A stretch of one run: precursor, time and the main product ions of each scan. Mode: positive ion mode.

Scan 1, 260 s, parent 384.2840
mz[81.0715]=6
mz[84.0476]=100
mz[85.0303]=7
mz[85.0807]=5
mz[91.0577]=6
mz[95.0891]=6
mz[102.0517]=7
mz[102.0598]=17
mz[108.0861]=7
mz[115.1106]=6
mz[120.0787]=6
mz[121.0984]=17
mz[130.0532]=36
mz[134.0645]=5
mz[135.0166]=5
mz[135.0983]=6
mz[148.0670]=8
mz[168.0899]=5
mz[192.1444]=8
mz[287.8508]=33
mz[289.8464]=7
mz[295.2083]=7

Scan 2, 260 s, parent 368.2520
mz[86.1006]=4
mz[91.0573]=4
mz[93.0715]=4
mz[95.0902]=4
mz[100.0788]=14
mz[107.0887]=5
mz[114.0937]=3
mz[121.0925]=3
mz[123.0831]=14
mz[125.0993]=5
mz[130.0534]=2
mz[131.0847]=2
mz[138.1319]=9
mz[156.1421]=100
mz[157.1451]=9
mz[202.1549]=2
mz[204.1426]=2
mz[207.0266]=3
mz[237.1465]=3
mz[239.1550]=3
mz[287.8584]=5
mz[324.3273]=4

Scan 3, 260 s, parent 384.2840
mz[79.0572]=7
mz[81.0738]=5
mz[84.0471]=100
mz[86.0634]=3
mz[91.0562]=5
mz[93.0704]=9
mz[95.0902]=5
mz[97.1050]=6
mz[102.0589]=35
mz[105.0694]=5
mz[109.1081]=9
mz[120.0807]=3
mz[122.1020]=3
mz[125.1009]=4
mz[130.0535]=21
mz[141.0764]=3
mz[144.0801]=9
mz[148.0635]=12
mz[172.1142]=5
mz[179.9611]=5
mz[269.8571]=5
mz[286.8804]=3

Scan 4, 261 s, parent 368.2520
mz[82.0696]=3
mz[84.0458]=4
mz[91.0570]=7
mz[94.0683]=4
mz[96.0820]=5
mz[100.0790]=10
mz[107.0880]=4
mz[122.1018]=6
mz[123.0840]=12
mz[125.0991]=5
mz[128.1483]=3
mz[130.0512]=3
mz[131.0471]=3
mz[138.1322]=9
mz[156.1421]=100
mz[157.1479]=10
mz[202.1443]=6
mz[203.1394]=4
mz[242.1847]=3
mz[287.8516]=3
mz[289.8501]=3
mz[324.3391]=2

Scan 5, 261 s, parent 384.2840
mz[74.0638]=7
mz[79.0563]=5
mz[84.0477]=100
mz[93.0734]=4
mz[95.0888]=5
mz[97.0753]=5
mz[97.1062]=4
mz[102.0590]=23
mz[105.0748]=5
mz[107.0891]=4
mz[109.1016]=10
mz[119.0878]=4
mz[121.1040]=7
mz[122.1010]=5
mz[130.0514]=33
mz[148.0648]=15
mz[148.1160]=3
mz[162.0461]=4
mz[258.9005]=4
mz[287.8558]=5
mz[308.1049]=5
mz[347.1511]=7

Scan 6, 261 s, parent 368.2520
mz[93.0743]=3
mz[95.0895]=8
mz[96.0801]=8
mz[100.0802]=5
mz[102.0597]=4
mz[105.0733]=7
mz[107.0899]=3
mz[121.1067]=5
mz[123.0848]=15
mz[125.0974]=4
mz[130.0556]=4
mz[138.1337]=4
mz[155.0890]=4
mz[156.1429]=100
mz[157.1476]=14
mz[166.0913]=3
mz[202.1492]=7
mz[209.1333]=6
mz[263.3199]=3
mz[266.1880]=3
mz[287.8596]=6
mz[289.8427]=4

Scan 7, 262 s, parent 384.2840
mz[55.0131]=4
mz[83.0854]=4
mz[84.0469]=100
mz[85.0333]=3
mz[91.0524]=4
mz[93.0724]=7
mz[95.0912]=7
mz[102.0583]=23
mz[107.0911]=4
mz[120.0820]=6
mz[122.0996]=10
mz[124.1249]=4
mz[130.0544]=27
mz[148.0623]=5
mz[149.1381]=4
mz[152.9896]=2
mz[170.0993]=3
mz[182.1046]=3
mz[202.1332]=3
mz[276.9188]=2
mz[285.8506]=3
mz[289.1841]=3

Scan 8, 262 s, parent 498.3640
mz[70.0682]=21
mz[84.0479]=36
mz[85.0324]=1
mz[97.0791]=6
mz[102.0584]=31
mz[103.0603]=1
mz[115.0902]=100
mz[116.0932]=4
mz[226.1239]=1
mz[237.2269]=1
mz[254.2544]=3

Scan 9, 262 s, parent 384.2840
mz[69.0716]=3
mz[81.0719]=3
mz[83.0862]=3
mz[84.0478]=100
mz[91.0600]=4
mz[93.0714]=5
mz[95.0883]=12
mz[97.1069]=5
mz[102.0575]=37
mz[105.0747]=3
mz[107.0877]=5
mz[109.1081]=3
mz[121.1048]=8
mz[122.1004]=8
mz[123.0956]=4
mz[130.0536]=26
mz[148.0664]=11
mz[178.0916]=3
mz[195.9323]=4
mz[224.1223]=3
mz[267.1956]=4
mz[287.8573]=5

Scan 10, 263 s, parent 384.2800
mz[79.0525]=4
mz[81.0751]=11
mz[83.0876]=10
mz[84.0470]=100
mz[91.0588]=13
mz[95.0886]=11
mz[97.0690]=7
mz[97.1053]=6
mz[102.0587]=60
mz[105.0747]=7
mz[111.0832]=4
mz[121.1032]=5
mz[130.0531]=20
mz[134.0967]=4
mz[148.0623]=8
mz[155.0087]=6
mz[166.1195]=4
mz[167.0947]=6
mz[190.1229]=4
mz[206.1238]=5
mz[287.8543]=8
mz[341.1885]=5

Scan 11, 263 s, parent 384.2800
mz[77.0411]=4
mz[79.0583]=13
mz[84.0486]=100
mz[88.0785]=6
mz[93.0760]=7
mz[95.0888]=8
mz[97.0705]=5
mz[97.1053]=5
mz[102.0588]=43
mz[109.0720]=6
mz[114.1208]=5
mz[120.0788]=6
mz[122.1029]=14
mz[130.0533]=44
mz[135.0405]=4
mz[145.1059]=5
mz[148.0672]=15
mz[210.9349]=10
mz[229.8851]=6
mz[276.9127]=6
mz[287.8549]=9
mz[289.8469]=8

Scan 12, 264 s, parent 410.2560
mz[105.0015]=10
mz[115.0584]=12
mz[121.0648]=100
mz[133.0887]=11
mz[145.1025]=11
mz[146.1024]=15
mz[159.0967]=11
mz[169.9718]=15
mz[185.1234]=15
mz[187.1292]=13
mz[212.1077]=12
mz[214.1436]=17
mz[217.0990]=13
mz[219.0101]=21
mz[226.1348]=10
mz[238.1534]=23
mz[239.1232]=20
mz[253.1316]=14
mz[281.1146]=12
mz[290.9317]=12
mz[291.0028]=32
mz[356.8776]=20

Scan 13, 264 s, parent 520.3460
mz[137.0724]=35
mz[138.0747]=2
mz[147.0535]=1
mz[152.0344]=1
mz[178.1292]=1
mz[194.0475]=1
mz[248.1034]=2
mz[249.0962]=1
mz[266.1147]=1
mz[290.1152]=6
mz[291.1204]=1
mz[308.1278]=7
mz[309.1279]=1
mz[378.2641]=8
mz[379.2741]=1
mz[406.2631]=8
mz[407.2692]=2
mz[423.2843]=1
mz[484.3185]=1
mz[502.3314]=2
mz[503.3293]=1
mz[520.3427]=100

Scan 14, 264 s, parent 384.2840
mz[74.0629]=5
mz[81.0725]=8
mz[84.0472]=100
mz[91.0564]=6
mz[95.0905]=12
mz[98.0061]=8
mz[102.0583]=25
mz[109.1049]=8
mz[120.0539]=6
mz[122.0956]=5
mz[123.1248]=5
mz[130.0548]=41
mz[134.1020]=5
mz[150.1364]=5
mz[164.9234]=6
mz[169.0839]=5
mz[171.1157]=8
mz[186.1290]=5
mz[210.8809]=5
mz[287.1365]=6
mz[287.8637]=16
mz[289.8524]=14

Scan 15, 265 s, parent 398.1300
mz[98.0096]=4
mz[137.0222]=3
mz[141.9820]=4
mz[167.9621]=5
mz[168.9673]=3
mz[169.9774]=11
mz[179.9843]=3
mz[180.9926]=8
mz[181.9985]=5
mz[195.0084]=3
mz[208.9886]=24
mz[209.9959]=32
mz[211.0016]=16
mz[223.0047]=43
mz[224.0095]=6
mz[225.0045]=3
mz[237.0216]=10
mz[251.0353]=13
mz[293.0846]=100
mz[294.0868]=12
mz[295.0848]=5
mz[311.0952]=6

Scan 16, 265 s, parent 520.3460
mz[81.0730]=1
mz[137.0722]=56
mz[138.0773]=4
mz[152.0352]=3
mz[159.1178]=1
mz[194.0531]=1
mz[248.1058]=2
mz[249.0827]=1
mz[266.1154]=1
mz[290.1195]=5
mz[308.1276]=8
mz[308.2683]=1
mz[378.2688]=7
mz[379.2753]=1
mz[406.2636]=8
mz[407.2706]=1
mz[423.2901]=1
mz[423.3062]=1
mz[484.3127]=1
mz[502.3255]=1
mz[520.3447]=100

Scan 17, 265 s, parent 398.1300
mz[140.9723]=3
mz[141.9794]=5
mz[167.9611]=5
mz[168.9694]=5
mz[169.9753]=11
mz[179.9882]=3
mz[180.9944]=7
mz[182.0001]=6
mz[208.9875]=21
mz[209.9963]=36
mz[211.0022]=20
mz[212.0043]=4
mz[223.0053]=48
mz[224.0097]=5
mz[237.0218]=13
mz[251.0392]=10
mz[265.0904]=3
mz[293.0849]=100
mz[294.0875]=17
mz[295.0804]=6
mz[306.1137]=5
mz[311.0917]=4

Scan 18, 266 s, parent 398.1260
mz[98.0089]=2
mz[139.9666]=3
mz[141.9838]=5
mz[167.9618]=8
mz[169.9774]=8
mz[179.9848]=4
mz[180.9915]=7
mz[182.0025]=7
mz[184.9893]=3
mz[208.9887]=28
mz[209.9963]=36
mz[211.0038]=19
mz[223.0055]=40
mz[224.0084]=5
mz[237.0210]=13
mz[251.0379]=18
mz[293.0841]=100
mz[294.0880]=9
mz[295.0790]=5
mz[306.1164]=6
mz[311.0957]=6
mz[334.1087]=4

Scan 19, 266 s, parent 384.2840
mz[79.0591]=15
mz[81.0747]=12
mz[84.0459]=100
mz[84.9145]=13
mz[102.0574]=20
mz[105.0727]=12
mz[107.0539]=12
mz[109.1016]=11
mz[122.1013]=17
mz[123.1209]=15
mz[130.0540]=22
mz[141.9831]=14
mz[143.0903]=12
mz[150.1199]=19
mz[160.0970]=15
mz[192.1461]=39
mz[193.0924]=15
mz[216.1057]=14
mz[230.1125]=13
mz[258.1851]=13
mz[287.8485]=20
mz[292.1229]=14

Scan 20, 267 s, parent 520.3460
mz[137.0720]=40
mz[138.0755]=4
mz[192.1431]=3
mz[194.0465]=2
mz[239.2659]=2
mz[241.1765]=4
mz[248.1029]=3
mz[266.1177]=5
mz[281.1494]=3
mz[290.1140]=8
mz[308.1273]=11
mz[309.1338]=2
mz[339.1964]=2
mz[360.0220]=2
mz[378.2668]=12
mz[379.3063]=2
mz[405.2559]=2
mz[406.2608]=10
mz[407.2599]=2
mz[408.2662]=3
mz[503.3287]=2
mz[520.3431]=100

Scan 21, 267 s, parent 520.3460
mz[131.0925]=2
mz[137.0721]=62
mz[138.0707]=3
mz[160.0779]=4
mz[161.0844]=4
mz[194.0406]=2
mz[196.0579]=2
mz[200.1077]=4
mz[205.1067]=3
mz[216.1413]=4
mz[263.1439]=3
mz[266.1306]=2
mz[290.1188]=5
mz[295.2057]=2
mz[309.1312]=3
mz[378.2700]=6
mz[385.0643]=3
mz[406.2662]=8
mz[407.2687]=4
mz[407.8004]=2
mz[502.3230]=2
mz[520.3436]=100

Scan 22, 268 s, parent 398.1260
mz[141.9818]=5
mz[167.9594]=9
mz[168.9738]=6
mz[169.9754]=14
mz[178.1268]=5
mz[180.9952]=7
mz[182.0005]=10
mz[208.9887]=33
mz[209.9957]=33
mz[211.0013]=18
mz[211.9971]=4
mz[223.0067]=49
mz[224.0072]=5
mz[224.9991]=6
mz[237.0170]=13
mz[251.0366]=13
mz[252.0372]=5
mz[292.0881]=4
mz[293.0839]=100
mz[294.0840]=13
mz[295.0842]=7
mz[306.1154]=5

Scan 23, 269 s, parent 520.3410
mz[116.0644]=5
mz[135.0497]=4
mz[137.0742]=44
mz[138.0775]=9
mz[138.0968]=10
mz[142.0805]=4
mz[146.1026]=4
mz[155.0952]=4
mz[162.0913]=4
mz[166.0804]=6
mz[179.0966]=4
mz[196.0477]=4
mz[211.1455]=4
mz[243.2617]=5
mz[308.1341]=12
mz[367.9761]=4
mz[376.0505]=4
mz[378.2686]=11
mz[379.2811]=5
mz[406.2540]=8
mz[406.2727]=4
mz[520.3465]=100

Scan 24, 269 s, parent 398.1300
mz[84.0426]=4
mz[138.0028]=4
mz[139.9646]=4
mz[141.9809]=8
mz[168.9705]=6
mz[169.9762]=12
mz[178.1315]=4
mz[192.1448]=5
mz[195.0084]=4
mz[208.9887]=34
mz[209.9970]=45
mz[211.0025]=14
mz[223.0043]=40
mz[224.0087]=6
mz[224.9984]=5
mz[237.0229]=12
mz[251.0384]=14
mz[252.1489]=4
mz[265.0909]=5
mz[293.0849]=100
mz[294.0878]=15
mz[295.0802]=10

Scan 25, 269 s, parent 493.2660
mz[77.0430]=3
mz[91.0570]=4
mz[103.0588]=3
mz[105.0747]=3
mz[107.0508]=2
mz[117.0746]=5
mz[119.0868]=3
mz[143.0887]=2
mz[145.0688]=2
mz[145.1059]=2
mz[173.0990]=2
mz[213.0954]=3
mz[217.1301]=3
mz[241.0888]=4
mz[243.1079]=2
mz[266.2562]=7
mz[268.2668]=3
mz[284.2659]=3
mz[363.1976]=14
mz[407.2274]=100
mz[408.2305]=15
mz[409.2276]=3

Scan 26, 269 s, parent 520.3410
mz[95.0849]=6
mz[102.0595]=6
mz[108.0830]=4
mz[110.0755]=4
mz[120.0862]=11
mz[137.0730]=78
mz[138.0746]=8
mz[138.0928]=9
mz[152.0306]=4
mz[173.1249]=9
mz[182.0603]=5
mz[185.0971]=7
mz[190.1328]=9
mz[198.1653]=4
mz[290.1237]=11
mz[295.2119]=4
mz[308.1266]=31
mz[378.2684]=15
mz[406.2719]=8
mz[502.3353]=5
mz[505.2566]=4
mz[520.3460]=100

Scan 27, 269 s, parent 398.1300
mz[98.0094]=6
mz[121.0913]=10
mz[141.9789]=6
mz[164.0547]=7
mz[167.9612]=9
mz[169.9737]=11
mz[178.1301]=15
mz[180.9959]=12
mz[182.0017]=13
mz[192.1439]=12
mz[195.0095]=7
mz[208.9916]=34
mz[209.9972]=46
mz[210.9988]=19
mz[218.1637]=6
mz[223.0070]=38
mz[225.0025]=10
mz[237.0218]=8
mz[293.0851]=100
mz[294.0881]=8
mz[295.0811]=8
mz[311.1070]=7

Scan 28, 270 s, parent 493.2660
mz[79.0574]=3
mz[81.0715]=2
mz[91.0585]=8
mz[93.0742]=3
mz[105.0728]=4
mz[117.0733]=5
mz[129.0718]=2
mz[131.0891]=4
mz[143.0905]=3
mz[145.0729]=2
mz[145.1052]=3
mz[153.0718]=2
mz[168.0915]=2
mz[213.0984]=3
mz[217.1254]=5
mz[241.0905]=3
mz[243.1064]=2
mz[363.2010]=16
mz[364.2007]=3
mz[407.2278]=100
mz[408.2271]=28
mz[409.2290]=5

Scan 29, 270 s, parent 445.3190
mz[79.0579]=34
mz[91.0580]=63
mz[93.0728]=100
mz[95.0894]=33
mz[105.0741]=88
mz[107.0901]=46
mz[117.0723]=41
mz[119.0890]=70
mz[129.0730]=64
mz[131.0902]=59
mz[133.1071]=28
mz[143.0884]=72
mz[145.1048]=51
mz[146.1081]=30
mz[157.1032]=49
mz[159.1205]=44
mz[169.1047]=34
mz[171.1224]=38
mz[183.1225]=50
mz[184.1274]=29
mz[185.1402]=31
mz[197.1374]=34

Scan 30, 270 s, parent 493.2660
mz[77.0423]=3
mz[79.0548]=3
mz[91.0544]=7
mz[93.0740]=3
mz[103.0597]=2
mz[105.0743]=4
mz[117.0733]=8
mz[120.0884]=3
mz[131.0863]=4
mz[133.0979]=3
mz[145.1057]=4
mz[212.2385]=3
mz[213.0936]=4
mz[215.1183]=4
mz[218.1288]=4
mz[222.1462]=3
mz[241.0919]=3
mz[284.2668]=3
mz[363.2031]=16
mz[364.2003]=5
mz[407.2268]=100
mz[408.2328]=20
